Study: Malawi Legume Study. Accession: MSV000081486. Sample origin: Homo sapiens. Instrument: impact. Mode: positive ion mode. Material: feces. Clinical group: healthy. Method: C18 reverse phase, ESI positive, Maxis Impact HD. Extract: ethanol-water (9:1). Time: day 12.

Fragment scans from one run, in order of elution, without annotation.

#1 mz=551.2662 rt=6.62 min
W (0-10%):
226.081	338.111	407.232	424.257	435.149	452.277	495.362	507.254
M (10-40%):
421.241	423.240	435.240	523.271	549.372
S (40-100%):
551.269

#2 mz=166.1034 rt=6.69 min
W (0-10%):
80.947	149.024	151.011
M (10-40%):
84.960	125.074	125.088
S (40-100%):
124.089	166.100

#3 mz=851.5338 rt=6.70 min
W (0-10%):
148.043	161.016	198.091	214.154	219.051	291.174	337.110	487.165	509.236	578.770	667.332	848.615
M (10-40%):
805.528
S (40-100%):
851.532

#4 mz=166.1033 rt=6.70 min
W (0-10%):
80.952	97.075	122.096	124.064	125.081	137.109
M (10-40%):
116.059
S (40-100%):
124.089

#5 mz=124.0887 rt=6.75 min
W (0-10%):
83.057	84.046
S (40-100%):
124.087

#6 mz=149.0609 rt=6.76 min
W (0-10%):
80.949	95.046	105.068
M (10-40%):
105.030
S (40-100%):
149.060

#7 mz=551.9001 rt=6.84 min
S (40-100%):
101.060	117.093	171.908	174.082	175.130	215.130	216.139	231.193	325.071	367.255	373.278	377.283	393.179	407.201

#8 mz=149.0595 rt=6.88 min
W (0-10%):
77.042	91.056	106.031	107.088	115.960	131.929
M (10-40%):
105.037
S (40-100%):
149.063

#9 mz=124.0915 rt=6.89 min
W (0-10%):
83.061	84.044
S (40-100%):
124.088

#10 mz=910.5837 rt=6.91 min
M (10-40%):
138.055	205.098	261.121	296.304	361.236	397.199	595.389	863.542	863.569	870.030	891.502	906.693	907.044
S (40-100%):
910.581

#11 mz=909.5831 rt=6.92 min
W (0-10%):
124.074	280.936	338.202	339.253	362.018	386.776	502.612	575.907	576.310	675.473	736.260
M (10-40%):
863.600	905.649
S (40-100%):
909.573

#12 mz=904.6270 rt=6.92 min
M (10-40%):
97.064	117.090	187.149	196.079	284.070	339.224	371.243	452.304	580.422	863.537	883.402	902.556
S (40-100%):
87.045	904.621

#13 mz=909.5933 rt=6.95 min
W (0-10%):
146.985	208.989	249.093	297.186	317.070	862.236	863.540	864.588	905.630	907.641
M (10-40%):
87.043	863.581	906.644
S (40-100%):
909.584

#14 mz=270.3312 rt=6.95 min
M (10-40%):
81.072	109.105	137.003	195.139	207.066	213.078	247.223
S (40-100%):
85.101	135.001	149.972	228.946	229.190	230.143	255.121

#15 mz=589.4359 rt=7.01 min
W (0-10%):
80.949	124.076	164.932	184.886	212.109	294.776	296.155	299.144	314.067	330.193	354.282
M (10-40%):
372.234	586.454
S (40-100%):
589.436

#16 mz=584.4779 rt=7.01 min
M (10-40%):
133.086	135.119	268.104	282.141	289.893	299.251	371.223	446.229
S (40-100%):
165.124	177.111	182.133	337.106	514.316	582.423

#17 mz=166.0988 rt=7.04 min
W (0-10%):
84.045	97.082	107.060	123.096	126.074	150.102
M (10-40%):
125.075
S (40-100%):
124.087	166.100

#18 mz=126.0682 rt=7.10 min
M (10-40%):
81.033	85.075	108.069	124.086
S (40-100%):
84.961	126.066

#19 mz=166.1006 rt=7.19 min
W (0-10%):
84.047	120.081	123.073	124.033	125.089	148.083	162.008
S (40-100%):
124.088	166.099

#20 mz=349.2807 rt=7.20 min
S (40-100%):
87.978	123.080	151.099	179.144	180.148	181.150	221.138	233.033	267.058	268.057	289.180	293.213	347.175	347.203

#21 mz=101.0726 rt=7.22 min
W (0-10%):
83.083	98.008
S (40-100%):
101.072

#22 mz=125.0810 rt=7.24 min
W (0-10%):
84.963	115.963
M (10-40%):
84.057
S (40-100%):
125.085

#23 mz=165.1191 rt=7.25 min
W (0-10%):
82.072	105.031	106.034	107.061	123.093	125.071	125.983	162.009
M (10-40%):
148.088
S (40-100%):
124.089

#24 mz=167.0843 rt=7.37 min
W (0-10%):
80.948	110.001	121.080	124.056	148.089	150.071	150.087
M (10-40%):
125.079
S (40-100%):
124.088

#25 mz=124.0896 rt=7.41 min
W (0-10%):
82.056	84.046	84.059
S (40-100%):
124.088

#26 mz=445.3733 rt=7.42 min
M (10-40%):
85.066	116.077	133.089	177.093	187.114	263.270	337.105	371.298	399.234	425.311	427.350
S (40-100%):
165.092	443.346	445.372

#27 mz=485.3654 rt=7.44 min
W (0-10%):
123.119	177.171	182.097	188.161	257.254	299.266	319.847	430.312	447.257	449.251	483.236	483.348
M (10-40%):
313.278
S (40-100%):
485.368

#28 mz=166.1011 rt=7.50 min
W (0-10%):
81.073	84.039	108.045	108.081	122.095	123.090	127.052	150.060
M (10-40%):
125.077
S (40-100%):
124.089	166.099

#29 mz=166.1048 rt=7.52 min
W (0-10%):
80.949	84.046	84.960	86.924	121.079	125.068	148.088	149.085
M (10-40%):
125.093
S (40-100%):
124.088

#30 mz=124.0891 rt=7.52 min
W (0-10%):
78.111	83.061	84.045	84.064	94.033	96.059	107.062	115.959
S (40-100%):
124.088
